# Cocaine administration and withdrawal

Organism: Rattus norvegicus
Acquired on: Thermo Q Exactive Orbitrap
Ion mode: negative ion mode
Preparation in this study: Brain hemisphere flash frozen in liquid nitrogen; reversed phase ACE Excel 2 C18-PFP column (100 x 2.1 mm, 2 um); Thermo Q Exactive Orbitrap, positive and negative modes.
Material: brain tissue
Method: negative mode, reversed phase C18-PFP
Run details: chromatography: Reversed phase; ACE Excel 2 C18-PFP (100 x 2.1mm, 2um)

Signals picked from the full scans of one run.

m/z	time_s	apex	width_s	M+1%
833.3	93	7.3e3	3	-
305.1	93	6.7e3	2	-
663.0	93	6.4e3	2	42
567.2	93	2.7e4	2	28
444.2	93	1.9e4	2	-
451.0	93	1.3e4	2	-
736.0	93	1.1e4	3	31
503.2	93	1.1e4	2	22
279.1	93	8.1e3	2	-
971.7	93	6.1e3	1	-
835.2	94	2.0e4	2	39
712.1	94	1.6e4	2	-
681.1	94	7.9e3	2	35
606.1	94	5.6e3	3	-
597.9	94	2.1e4	1	38
251.0	94	1.2e4	2	-
865.8	94	6.3e3	2	-
420.2	95	1.9e4	2	-
859.0	95	2.9e4	2	39
393.1	95	1.5e4	3	-
550.9	95	1.3e4	2	-
229.1	95	1.3e4	2	-
986.9	95	6.6e3	3	48
591.2	96	2.9e4	3	32
712.9	96	1.4e4	4	-
810.3	96	9.2e3	2	-
369.1	96	3.2e4	2	23
372.2	96	2.3e4	2	25
762.1	96	1.3e4	2	33
754.2	96	8.4e3	2	-
378.2	96	5.8e3	2	-
945.9	97	1.8e4	1	60
935.0	97	1.3e4	1	-
663.0	97	1.0e4	2	-
243.1	97	8.7e3	2	-
694.9	97	2.8e4	2	33
978.8	97	1.5e4	1	-
435.2	97	9.8e3	4	-
327.9	97	8.0e3	2	36
870.0	97	6.5e3	2	54
126.0	97	5.8e3	2	-
330.1	97	1.4e4	2	28
259.2	97	1.2e4	2	-
316.2	97	1.2e4	2	-
587.1	97	7.9e3	2	50
978.1	97	7.4e3	5	-
825.0	97	6.6e3	3	46
897.1	97	5.9e3	2	42
769.9	97	5.6e3	2	59
295.2	98	6.4e3	2	-
383.2	98	2.2e4	2	22
393.2	98	1.7e4	2	-
256.2	98	9.3e3	3	-
444.2	98	7.2e3	2	-
245.1	99	1.3e4	2	-
419.2	99	1.2e4	4	-
217.1	99	6.7e3	2	-
665.1	99	6.3e3	3	54
231.1	99	5.5e3	2	-
542.2	99	1.7e4	2	31
436.3	99	1.6e4	2	-
590.1	99	1.3e4	2	-
677.3	99	9.8e3	3	28
971.4	99	8.4e3	1	-
445.2	99	7.5e3	2	-
454.2	99	7.5e3	2	48
325.1	99	6.9e3	2	-
162.0	99	5.6e3	2	-
442.2	100	5.5e3	2	-
316.2	100	1.2e4	2	31
619.1	100	1.1e4	2	37
434.2	100	7.6e3	10	-
650.1	100	6.2e3	2	-
244.2	100	5.7e3	4	-
764.2	100	5.6e3	2	53
437.3	101	3.3e4	2	22
164.0	101	2.4e4	2	-
485.1	101	2.0e4	3	27
192.1	101	1.9e4	2	17
549.0	101	1.0e4	2	-
300.1	101	7.5e3	2	-
464.2	101	6.7e3	2	-
484.2	101	6.4e3	2	-
269.1	101	1.1e4	2	23
544.1	101	1.1e4	2	34
175.1	101	1.1e4	3	-
955.4	101	7.4e3	2	76
137.0	101	6.8e3	4	-
466.2	101	6.5e3	3	-
176.0	102	3.4e4	3	15
475.2	102	1.9e4	2	23
266.1	102	1.7e4	2	-
520.0	102	7.7e3	2	-
500.2	102	6.2e3	3	-
418.2	102	5.8e3	2	-
400.2	102	3.2e4	2	-
250.1	102	2.4e4	2	-
259.1	102	2.3e4	2	14
395.2	102	1.3e4	3	-
635.3	102	1.2e4	2	34
488.2	102	8.8e3	4	46
129.0	102	7.8e3	7	-
160.0	103	2.6e4	2	-
227.2	103	7.1e3	3	-
161.0	103	6.3e3	15	-
738.9	103	3.1e4	2	31
314.1	103	2.2e4	3	-
467.0	103	1.0e4	2	29
229.1	103	1.0e4	2	-
684.1	103	1.0e4	1	-
761.2	103	9.3e3	2	-
239.1	103	8.8e3	2	-
763.2	103	6.2e3	3	-
263.2	104	9.7e3	2	-
454.2	104	6.5e3	3	-
238.1	104	5.8e3	3	-
257.2	104	2.2e4	2	-
256.2	104	1.7e4	4	-
281.1	104	1.1e4	2	-
125.0	104	7.4e3	2	-
499.2	104	7.0e3	2	-
854.2	105	2.9e4	3	51
258.2	105	2.3e4	2	-
447.2	105	9.8e3	2	40
410.1	105	3.4e4	2	26
400.2	105	2.4e4	2	25
288.1	105	2.0e4	2	-
549.2	105	9.8e3	3	-
251.1	105	5.9e3	2	-
383.1	106	2.4e4	2	23
469.3	106	6.5e3	2	41
547.1	106	1.4e4	2	39
683.9	106	9.3e3	3	-
208.1	107	2.8e4	2	13
693.8	107	2.1e4	2	31
365.0	107	1.3e4	3	-
557.2	107	9.7e3	3	40
544.0	107	7.1e3	2	-
620.3	107	6.8e3	2	30
313.1	107	3.0e4	2	-
541.9	107	9.2e3	2	-
257.1	107	8.3e3	2	-
561.1	107	6.5e3	3	-
560.1	108	9.0e3	4	-
352.1	108	5.7e3	3	-
467.0	108	1.1e4	2	-
458.2	108	1.0e4	2	36
761.3	108	7.9e3	2	39
828.1	108	7.0e3	2	-
977.2	108	6.5e3	2	-
684.3	109	2.0e4	2	23
738.8	109	1.3e4	4	53
750.9	109	8.9e3	4	30
978.0	109	8.0e3	2	45
978.8	109	6.8e3	4	47
202.1	109	2.9e4	2	13
609.3	109	2.4e4	2	32
390.1	109	1.7e4	2	24
900.1	109	1.6e4	2	-
130.1	109	1.4e4	2	-
190.1	109	1.2e4	2	14
531.2	109	9.8e3	2	-
593.4	109	9.5e3	2	44
551.0	109	7.2e3	2	-
902.1	109	6.8e3	2	47
623.1	109	6.8e3	3	-
922.4	109	6.4e3	2	-
705.2	109	6.1e3	3	-
281.1	110	3.0e4	2	18
721.1	110	7.9e3	2	-
573.9	110	6.7e3	2	-
940.1	110	5.4e3	4	-
428.1	110	9.3e3	2	38
153.1	110	1.2e4	2	-
489.1	110	7.8e3	2	-
529.5	110	5.9e3	1	-
443.2	111	1.5e4	2	-
187.1	111	8.3e3	3	-
444.2	111	8.0e3	2	24
759.1	111	1.9e4	2	31
240.0	111	8.3e3	2	-
593.1	111	5.6e3	3	-
436.2	112	2.4e4	2	15
454.2	112	1.2e4	5	36
270.1	112	9.8e3	3	17
386.2	112	7.8e3	2	-
304.2	112	6.0e3	2	-
349.2	112	5.7e3	5	-
368.2	112	5.7e3	2	-
272.0	113	2.8e4	2	17
352.1	113	2.4e4	2	19
286.1	113	8.9e3	2	-
284.9	114	1.9e4	3	-
356.1	114	1.0e4	2	-
488.1	114	9.6e3	3	-
530.3	114	5.7e3	4	-
499.2	114	2.2e4	2	25
241.0	114	1.6e4	2	-
125.0	114	7.5e3	2	-
475.3	114	5.8e3	4	-
526.3	115	3.3e4	2	26
331.2	115	2.2e4	2	-
296.2	115	8.7e3	2	-
337.1	115	6.6e3	4	-
239.1	115	5.7e3	3	-
596.3	115	8.3e3	2	-
315.2	115	7.0e3	3	-
414.3	115	6.8e3	4	-
491.2	115	6.3e3	3	-
249.1	116	3.4e4	2	15
215.1	116	2.7e4	2	-
521.2	116	2.0e4	2	21
367.3	116	2.0e4	2	-
364.1	116	1.3e4	2	35
231.2	116	1.3e4	2	-
272.0	116	1.3e4	2	-
413.1	116	9.0e3	3	-
592.2	116	9.0e3	2	-
477.2	116	8.6e3	2	-
359.2	116	7.7e3	4	-
383.2	116	7.3e3	4	-
387.2	116	7.3e3	2	-
295.2	116	6.9e3	2	-
360.2	116	6.7e3	3	-
192.1	116	6.7e3	4	-
379.2	116	6.6e3	2	-
256.2	116	6.3e3	3	-
388.1	116	5.6e3	5	-
277.1	116	5.6e3	4	-
601.0	116	5.4e3	3	-
457.1	116	5.4e3	3	-
245.2	116	3.1e4	2	18
240.1	116	1.9e4	2	-
187.1	116	1.7e4	2	-
560.3	116	1.4e4	3	-
344.0	116	1.3e4	3	-
154.1	116	1.1e4	2	-
298.2	116	9.8e3	3	-
210.1	116	9.3e3	2	-
385.2	116	8.7e3	3	-
744.1	116	8.4e3	2	65
541.4	116	7.7e3	5	-
476.3	116	7.4e3	2	-
259.1	116	7.2e3	4	-
254.1	116	6.8e3	3	-
539.3	116	6.4e3	3	-
572.3	116	6.0e3	4	-
234.1	116	6.0e3	2	-
444.3	116	5.6e3	3	37
188.1	116	5.4e3	3	-
314.2	117	7.1e3	3	-
170.2	117	7.0e3	3	-
563.3	117	7.0e3	3	-
301.2	117	6.8e3	3	32
564.2	117	6.2e3	4	-
562.8	117	1.1e4	2	-
375.2	117	9.8e3	2	-
308.2	117	7.3e3	4	-
691.2	117	7.3e3	3	-
300.2	117	7.2e3	2	-
803.3	117	6.5e3	4	62
326.2	117	6.4e3	4	-
497.2	117	5.8e3	2	-
738.2	117	5.6e3	5	68
692.2	117	5.4e3	4	-
293.1	117	2.2e4	2	15
351.2	117	1.6e4	2	-
322.2	117	1.2e4	2	28
417.2	117	8.5e3	2	44
197.1	117	8.0e3	7	-
556.3	117	6.4e3	4	-
870.6	117	5.5e3	4	-
683.1	118	2.5e4	2	43
516.3	118	1.3e4	3	-
335.2	118	1.3e4	2	-
536.2	118	9.1e3	2	44
147.0	118	8.2e3	3	-
194.1	118	7.6e3	2	-
330.0	118	7.6e3	2	-
675.3	118	6.8e3	2	-
676.4	118	6.4e3	1	-
339.2	118	5.8e3	2	-
355.1	118	5.7e3	3	-
452.2	118	5.6e3	4	-
358.2	118	2.1e4	2	-
459.2	118	1.3e4	2	-
483.9	119	9.4e3	2	-
842.3	119	9.1e3	5	70
258.2	119	7.3e3	5	-
644.0	119	7.2e3	3	-
430.2	119	7.6e3	2	-
823.1	119	7.2e3	3	-
431.2	119	7.0e3	2	35
653.2	119	7.0e3	2	-
134.0	120	2.6e4	2	-
533.0	120	1.9e4	1	24
350.1	120	1.1e4	2	-
361.2	120	1.0e4	1	-
823.9	120	7.4e3	2	-
438.3	120	5.8e3	5	-
283.1	120	9.0e3	3	-
776.1	120	8.6e3	3	-
639.3	120	7.8e3	2	-
300.2	120	7.1e3	2	-
775.2	120	6.4e3	2	-
702.3	121	7.8e3	4	-
716.5	121	6.7e3	3	61
897.0	121	5.8e3	4	-
194.0	121	2.5e4	2	14
477.2	121	1.4e4	2	24
725.1	121	8.5e3	4	-
251.1	122	6.2e3	2	-
690.1	122	5.7e3	3	-
724.8	122	5.6e3	9	-
614.2	122	5.5e3	3	34
590.3	122	1.6e4	3	61
313.1	123	3.2e4	2	25
639.2	123	8.2e3	2	-
416.2	123	2.6e4	2	26
311.1	123	1.5e4	1	-
810.3	123	1.0e4	2	41
178.1	123	8.2e3	2	-
175.1	123	6.1e3	2	-
331.2	124	2.5e4	2	17
477.3	124	1.0e4	2	-
425.2	124	7.6e3	2	-
411.2	124	1.7e4	2	23
179.1	124	1.5e4	2	14
173.1	124	1.4e4	3	-
930.2	124	1.3e4	2	60
437.9	124	1.3e4	1	-
406.3	124	1.1e4	2	33
728.5	124	1.1e4	3	33
430.2	124	6.3e3	2	-
754.1	124	3.5e4	2	51
337.1	124	2.2e4	2	26
540.2	124	2.1e4	2	32
564.0	124	1.2e4	2	41
493.8	124	1.1e4	2	-
616.1	124	1.0e4	3	-
622.2	124	8.0e3	3	38
692.1	124	7.6e3	2	29
257.2	124	6.8e3	4	-
850.1	124	6.4e3	3	47
182.1	125	2.4e4	2	-
776.4	125	1.5e4	3	-
834.1	125	6.6e3	4	-
502.1	125	2.5e4	2	24
549.2	125	2.5e4	2	31
315.2	125	2.1e4	2	15
545.3	125	7.1e3	3	-
217.1	125	6.0e3	3	-
702.2	125	5.7e3	2	50
455.3	126	1.0e4	2	-
434.1	126	6.9e3	3	-
765.8	126	6.4e3	3	-
395.2	126	2.9e4	2	-
514.4	127	6.3e3	3	-
221.1	127	5.7e3	3	-
363.1	127	3.4e4	2	16
516.1	127	2.3e4	3	19
537.1	127	1.4e4	2	-
677.2	127	1.2e4	2	-
399.1	127	1.1e4	2	33
864.1	127	9.6e3	2	-
728.0	127	6.4e3	2	-
488.2	127	5.5e3	3	-
653.0	128	3.6e4	2	28
260.1	128	2.1e4	2	18
675.2	128	1.6e4	2	44
864.9	128	9.5e3	3	59
236.2	128	8.6e3	2	-
212.0	128	5.9e3	2	-
551.2	128	5.6e3	1	-
576.2	128	2.5e4	2	34
867.2	128	8.1e3	3	-
708.3	128	6.6e3	2	37
845.2	129	2.0e4	1	41
288.2	129	1.7e4	2	15
705.1	129	1.2e4	5	-
378.2	129	1.1e4	2	-
617.1	129	7.9e3	2	-
897.1	129	7.8e3	3	-
720.1	129	7.7e3	3	-
807.2	129	7.1e3	3	-
616.2	129	6.1e3	3	-
644.9	129	3.3e4	2	32
735.2	129	2.2e4	1	44
875.9	129	3.6e4	3	50
772.8	129	1.8e4	2	-
737.3	129	1.1e4	2	73
682.3	129	9.6e3	5	-
874.2	129	8.8e3	4	-
747.9	129	7.4e3	4	-
734.6	129	6.0e3	5	-
751.8	130	3.3e4	1	66
392.1	130	2.5e4	2	18
454.1	130	1.6e4	2	-
772.4	130	1.5e4	3	-
798.1	130	1.4e4	2	52
